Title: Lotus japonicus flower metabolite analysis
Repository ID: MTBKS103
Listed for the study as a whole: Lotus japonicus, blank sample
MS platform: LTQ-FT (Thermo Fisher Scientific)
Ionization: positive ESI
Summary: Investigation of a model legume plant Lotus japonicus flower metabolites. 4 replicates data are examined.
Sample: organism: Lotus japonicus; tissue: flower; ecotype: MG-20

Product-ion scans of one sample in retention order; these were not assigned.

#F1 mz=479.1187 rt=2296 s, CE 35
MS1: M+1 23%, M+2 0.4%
"peak","Ion m/z","norm. int."
"1","317.140","100.00"

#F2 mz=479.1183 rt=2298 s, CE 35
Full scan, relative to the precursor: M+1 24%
"peak","Ion m/z","norm. int."
"1","317.091","100.00"
"2","318.060","3.89"

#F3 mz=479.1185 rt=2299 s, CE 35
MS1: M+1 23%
"peak","Ion m/z","norm. int."
"1","317.092","100.00"
"2","318.015","3.40"

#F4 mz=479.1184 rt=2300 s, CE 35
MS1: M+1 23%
"peak","Ion m/z","norm. int."
"1","317.160","100.00"
"2","318.127","3.61"

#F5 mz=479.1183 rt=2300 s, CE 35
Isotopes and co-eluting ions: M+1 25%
"peak","Ion m/z","norm. int."
"1","317.147","100.00"

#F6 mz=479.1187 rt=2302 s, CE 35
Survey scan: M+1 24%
"peak","Ion m/z","norm. int."
"1","317.140","100.00"
"2","318.187","3.88"

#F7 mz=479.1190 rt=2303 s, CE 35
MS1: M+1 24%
"peak","Ion m/z","norm. int."
"1","317.158","100.00"
"2","318.118","3.39"

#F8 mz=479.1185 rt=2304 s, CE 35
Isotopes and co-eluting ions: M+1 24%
"peak","Ion m/z","norm. int."
"1","317.064","100.00"
"2","318.125","4.06"

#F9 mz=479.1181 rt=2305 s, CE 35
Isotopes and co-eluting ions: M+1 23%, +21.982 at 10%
"peak","Ion m/z","norm. int."
"1","317.137","100.00"
"2","318.152","3.45"

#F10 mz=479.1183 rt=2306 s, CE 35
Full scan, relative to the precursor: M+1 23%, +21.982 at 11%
"peak","Ion m/z","norm. int."
"1","317.106","100.00"

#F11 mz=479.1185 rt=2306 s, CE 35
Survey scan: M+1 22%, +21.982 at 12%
"peak","Ion m/z","norm. int."
"1","317.144","100.00"
"2","318.221","3.71"

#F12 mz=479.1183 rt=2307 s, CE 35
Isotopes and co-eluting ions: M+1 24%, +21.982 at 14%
"peak","Ion m/z","norm. int."
"1","317.075","100.00"
"2","318.120","3.06"

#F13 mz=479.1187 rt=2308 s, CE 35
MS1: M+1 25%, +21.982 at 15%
"peak","Ion m/z","norm. int."
"1","317.055","100.00"
"2","318.080","4.75"

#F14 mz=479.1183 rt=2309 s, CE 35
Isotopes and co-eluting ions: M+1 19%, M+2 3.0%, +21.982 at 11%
"peak","Ion m/z","norm. int."
"1","317.096","100.00"
"2","318.112","4.91"

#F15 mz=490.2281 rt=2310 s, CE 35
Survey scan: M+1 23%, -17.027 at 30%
"peak","Ion m/z","norm. int."
"1","151.056","6.96"
"2","179.155","13.10"
"3","189.190","5.36"
"4","207.168","100.00"
"5","225.012","62.99"
"6","231.069","5.09"
"7","249.057","3.82"
"8","315.043","3.46"
"9","437.063","12.93"
"10","454.962","21.33"
"11","472.294","12.36"
"12","472.928","37.72"

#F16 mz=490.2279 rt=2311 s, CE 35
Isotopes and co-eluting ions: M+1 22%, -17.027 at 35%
"peak","Ion m/z","norm. int."
"1","147.171","3.44"
"2","151.157","7.83"
"3","165.198","3.79"
"4","179.135","18.69"
"5","207.043","100.00"
"6","225.002","66.99"
"7","230.990","6.40"
"8","249.058","5.30"
"9","291.054","3.04"
"10","314.939","3.46"
"11","437.093","10.52"
"12","454.896","19.21"
"13","472.025","5.00"
"14","472.788","50.44"

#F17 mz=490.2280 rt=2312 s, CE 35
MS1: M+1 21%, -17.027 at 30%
"peak","Ion m/z","norm. int."
"1","151.068","8.94"
"2","165.173","3.12"
"3","179.106","17.94"
"4","189.140","5.58"
"5","207.039","100.00"
"6","225.025","61.28"
"7","230.964","6.50"
"8","249.006","5.27"
"9","315.064","3.45"
"10","437.032","12.61"
"11","454.401","3.71"
"12","455.062","22.35"
"13","472.267","13.34"
"14","472.913","39.23"

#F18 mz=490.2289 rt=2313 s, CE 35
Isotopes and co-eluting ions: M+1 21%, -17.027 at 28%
"peak","Ion m/z","norm. int."
"1","151.076","5.75"
"2","179.028","11.90"
"3","189.082","4.28"
"4","207.055","100.00"
"5","224.989","56.49"
"6","231.042","6.44"
"7","248.880","3.49"
"8","315.044","3.30"
"9","437.162","9.44"
"10","454.970","20.06"
"11","472.718","46.04"

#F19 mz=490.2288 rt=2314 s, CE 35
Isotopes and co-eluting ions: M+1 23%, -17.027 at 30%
"peak","Ion m/z","norm. int."
"1","151.046","7.31"
"2","179.115","15.50"
"3","189.067","4.22"
"4","207.005","100.00"
"5","212.967","3.10"
"6","225.043","64.16"
"7","230.940","6.46"
"8","249.035","4.10"
"9","437.016","12.88"
"10","454.997","18.26"
"11","472.052","5.90"
"12","472.848","43.99"

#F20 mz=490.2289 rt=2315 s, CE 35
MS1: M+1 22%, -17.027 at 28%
"peak","Ion m/z","norm. int."
"1","151.093","6.88"
"2","179.207","17.40"
"3","189.230","3.43"
"4","207.027","100.00"
"5","225.116","60.11"
"6","230.909","5.03"
"7","249.038","3.55"
"8","291.040","3.20"
"9","315.037","3.88"
"10","436.532","4.28"
"11","437.141","9.96"
"12","455.048","19.13"
"13","472.235","9.69"
"14","472.866","39.33"

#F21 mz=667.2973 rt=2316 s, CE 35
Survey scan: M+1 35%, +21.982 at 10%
"peak","Ion m/z","norm. int."
"1","337.105","5.39"
"2","452.197","16.81"
"3","453.262","6.15"
"4","478.090","16.00"
"5","479.193","4.49"
"6","495.946","7.89"
"7","510.173","80.47"
"8","511.200","20.62"
"9","599.282","4.15"
"10","617.227","7.18"
"11","631.193","7.68"
"12","635.254","100.00"
"13","636.307","33.11"
"14","649.213","4.46"

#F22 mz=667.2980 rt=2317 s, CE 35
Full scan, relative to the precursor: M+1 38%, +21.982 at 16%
"peak","Ion m/z","norm. int."
"1","337.167","5.22"
"2","452.295","16.77"
"3","453.267","4.76"
"4","478.006","12.19"
"5","479.242","4.38"
"6","496.007","9.46"
"7","510.144","77.15"
"8","511.197","18.74"
"9","599.171","4.63"
"10","617.125","7.36"
"11","631.066","5.17"
"12","635.210","100.00"
"13","636.227","29.22"
"14","649.158","6.29"

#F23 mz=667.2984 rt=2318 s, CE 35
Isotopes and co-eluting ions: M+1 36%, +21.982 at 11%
"peak","Ion m/z","norm. int."
"1","337.205","6.52"
"2","452.199","20.04"
"3","453.293","3.75"
"4","478.292","14.29"
"5","479.245","4.70"
"6","496.082","7.35"
"7","510.137","71.88"
"8","511.199","15.91"
"9","599.149","5.80"
"10","617.178","8.52"
"11","618.274","3.87"
"12","631.167","7.27"
"13","635.236","100.00"
"14","636.375","27.12"

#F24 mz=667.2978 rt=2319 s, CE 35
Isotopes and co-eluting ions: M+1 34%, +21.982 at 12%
"peak","Ion m/z","norm. int."
"1","337.239","7.29"
"2","452.187","15.36"
"3","453.278","5.19"
"4","478.103","15.33"
"5","479.058","3.57"
"6","496.025","9.33"
"7","510.127","75.78"
"8","511.111","17.18"
"9","599.152","3.50"
"10","617.173","6.67"
"11","631.225","5.77"
"12","635.166","100.00"
"13","636.180","33.15"
"14","649.043","3.37"

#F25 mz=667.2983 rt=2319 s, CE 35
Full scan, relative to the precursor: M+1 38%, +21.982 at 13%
"peak","Ion m/z","norm. int."
"1","337.125","5.37"
"2","452.208","16.75"
"3","453.337","5.08"
"4","478.107","12.85"
"5","479.280","3.73"
"6","495.984","8.37"
"7","510.105","75.88"
"8","511.124","17.71"
"9","599.185","4.37"
"10","617.199","7.53"
"11","631.144","7.15"
"12","635.197","100.00"
"13","636.234","30.15"
"14","649.175","3.58"

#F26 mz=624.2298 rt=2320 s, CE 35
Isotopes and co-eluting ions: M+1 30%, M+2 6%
"peak","Ion m/z","norm. int."
"1","311.159","12.67"
"2","323.159","8.15"
"3","523.054","14.17"
"4","541.028","18.13"
"5","559.062","80.13"
"6","560.093","7.43"
"7","588.865","100.00"
"8","589.938","7.50"

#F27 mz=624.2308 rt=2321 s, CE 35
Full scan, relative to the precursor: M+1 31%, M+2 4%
"peak","Ion m/z","norm. int."
"1","311.204","12.38"
"2","323.135","7.99"
"3","325.170","4.02"
"4","401.253","3.35"
"5","523.021","17.32"
"6","541.049","18.82"
"7","559.039","79.83"
"8","560.184","14.15"
"9","588.892","100.00"
"10","589.925","15.01"

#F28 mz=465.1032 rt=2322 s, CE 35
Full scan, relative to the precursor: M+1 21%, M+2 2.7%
"peak","Ion m/z","norm. int."
"1","333.172","100.00"
"2","334.096","7.73"

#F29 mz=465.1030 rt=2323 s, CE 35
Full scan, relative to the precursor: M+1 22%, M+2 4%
"peak","Ion m/z","norm. int."
"1","333.044","100.00"
"2","334.079","5.35"

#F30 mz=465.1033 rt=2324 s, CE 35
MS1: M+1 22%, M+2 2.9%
"peak","Ion m/z","norm. int."
"1","333.122","100.00"
"2","334.064","8.34"

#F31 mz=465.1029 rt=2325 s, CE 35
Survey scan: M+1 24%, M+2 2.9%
"peak","Ion m/z","norm. int."
"1","333.067","100.00"
"2","334.093","7.43"

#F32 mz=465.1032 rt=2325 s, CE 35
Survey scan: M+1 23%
"peak","Ion m/z","norm. int."
"1","333.071","100.00"
"2","334.089","4.40"

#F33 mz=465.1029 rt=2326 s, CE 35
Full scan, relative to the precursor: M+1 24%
"peak","Ion m/z","norm. int."
"1","333.102","100.00"
"2","334.068","4.88"

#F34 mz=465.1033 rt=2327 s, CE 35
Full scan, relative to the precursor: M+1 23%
"peak","Ion m/z","norm. int."
"1","333.125","100.00"
"2","334.044","5.75"

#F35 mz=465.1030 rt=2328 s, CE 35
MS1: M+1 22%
"peak","Ion m/z","norm. int."
"1","333.111","100.00"
"2","334.073","7.18"

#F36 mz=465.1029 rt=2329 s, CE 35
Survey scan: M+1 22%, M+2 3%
"peak","Ion m/z","norm. int."
"1","333.113","100.00"
"2","334.049","7.80"

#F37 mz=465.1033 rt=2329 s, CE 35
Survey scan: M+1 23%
"peak","Ion m/z","norm. int."
"1","333.108","100.00"
"2","334.086","5.78"

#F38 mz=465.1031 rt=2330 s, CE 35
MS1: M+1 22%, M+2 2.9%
"peak","Ion m/z","norm. int."
"1","333.068","100.00"
"2","334.101","7.43"

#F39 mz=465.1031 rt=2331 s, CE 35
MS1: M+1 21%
"peak","Ion m/z","norm. int."
"1","333.114","100.00"
"2","334.117","8.11"

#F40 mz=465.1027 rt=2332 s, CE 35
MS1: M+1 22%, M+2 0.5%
"peak","Ion m/z","norm. int."
"1","333.112","100.00"
"2","334.097","7.60"

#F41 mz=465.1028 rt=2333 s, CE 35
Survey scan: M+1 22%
"peak","Ion m/z","norm. int."
"1","333.167","100.00"
"2","334.138","7.07"

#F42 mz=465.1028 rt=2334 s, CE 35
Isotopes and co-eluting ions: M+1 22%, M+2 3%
"peak","Ion m/z","norm. int."
"1","333.124","100.00"
"2","334.061","6.87"

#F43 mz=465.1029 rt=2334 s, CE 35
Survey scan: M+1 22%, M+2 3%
"peak","Ion m/z","norm. int."
"1","333.053","100.00"
"2","334.088","7.32"

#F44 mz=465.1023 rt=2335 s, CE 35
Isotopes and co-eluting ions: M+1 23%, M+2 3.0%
"peak","Ion m/z","norm. int."
"1","333.081","100.00"
"2","334.057","5.60"

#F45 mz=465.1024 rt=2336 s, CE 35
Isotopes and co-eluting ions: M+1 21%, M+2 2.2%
"peak","Ion m/z","norm. int."
"1","333.086","100.00"
"2","334.078","7.01"

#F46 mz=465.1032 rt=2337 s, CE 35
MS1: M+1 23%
"peak","Ion m/z","norm. int."
"1","333.099","100.00"
"2","334.045","6.36"

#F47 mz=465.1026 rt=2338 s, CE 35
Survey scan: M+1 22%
"peak","Ion m/z","norm. int."
"1","303.111","3.65"
"2","333.137","100.00"
"3","334.135","6.45"

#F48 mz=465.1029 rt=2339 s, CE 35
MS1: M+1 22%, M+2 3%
"peak","Ion m/z","norm. int."
"1","303.088","5.32"
"2","333.132","100.00"
"3","334.120","3.44"

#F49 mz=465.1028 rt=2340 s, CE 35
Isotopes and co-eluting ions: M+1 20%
"peak","Ion m/z","norm. int."
"1","303.054","7.80"
"2","333.097","100.00"
"3","334.049","7.75"

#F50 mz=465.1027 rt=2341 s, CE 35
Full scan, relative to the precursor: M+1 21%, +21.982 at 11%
"peak","Ion m/z","norm. int."
"1","303.079","9.47"
"2","333.104","100.00"
"3","334.163","4.66"

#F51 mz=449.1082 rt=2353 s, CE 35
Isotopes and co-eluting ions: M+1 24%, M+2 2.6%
"peak","Ion m/z","norm. int."
"1","287.052","100.00"

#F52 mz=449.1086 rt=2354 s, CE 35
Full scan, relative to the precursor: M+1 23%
"peak","Ion m/z","norm. int."
"1","287.084","100.00"

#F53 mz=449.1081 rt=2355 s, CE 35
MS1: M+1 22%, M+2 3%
"peak","Ion m/z","norm. int."
"1","287.088","100.00"
"2","288.033","3.24"

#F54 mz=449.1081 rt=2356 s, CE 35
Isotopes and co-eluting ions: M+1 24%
"peak","Ion m/z","norm. int."
"1","287.051","100.00"
"2","288.210","3.24"

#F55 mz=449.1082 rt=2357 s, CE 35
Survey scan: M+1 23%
"peak","Ion m/z","norm. int."
"1","287.123","100.00"

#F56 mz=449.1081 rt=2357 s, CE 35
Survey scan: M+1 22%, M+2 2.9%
"peak","Ion m/z","norm. int."
"1","287.092","100.00"
"2","288.047","3.81"

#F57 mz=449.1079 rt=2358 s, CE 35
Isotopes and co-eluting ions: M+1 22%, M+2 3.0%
"peak","Ion m/z","norm. int."
"1","287.076","100.00"
"2","288.111","3.42"

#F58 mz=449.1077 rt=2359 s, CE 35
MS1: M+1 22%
"peak","Ion m/z","norm. int."
"1","287.078","100.00"
"2","288.102","3.28"

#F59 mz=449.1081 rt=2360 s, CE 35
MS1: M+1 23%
"peak","Ion m/z","norm. int."
"1","287.099","100.00"

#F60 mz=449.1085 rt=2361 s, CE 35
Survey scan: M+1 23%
"peak","Ion m/z","norm. int."
"1","287.107","100.00"
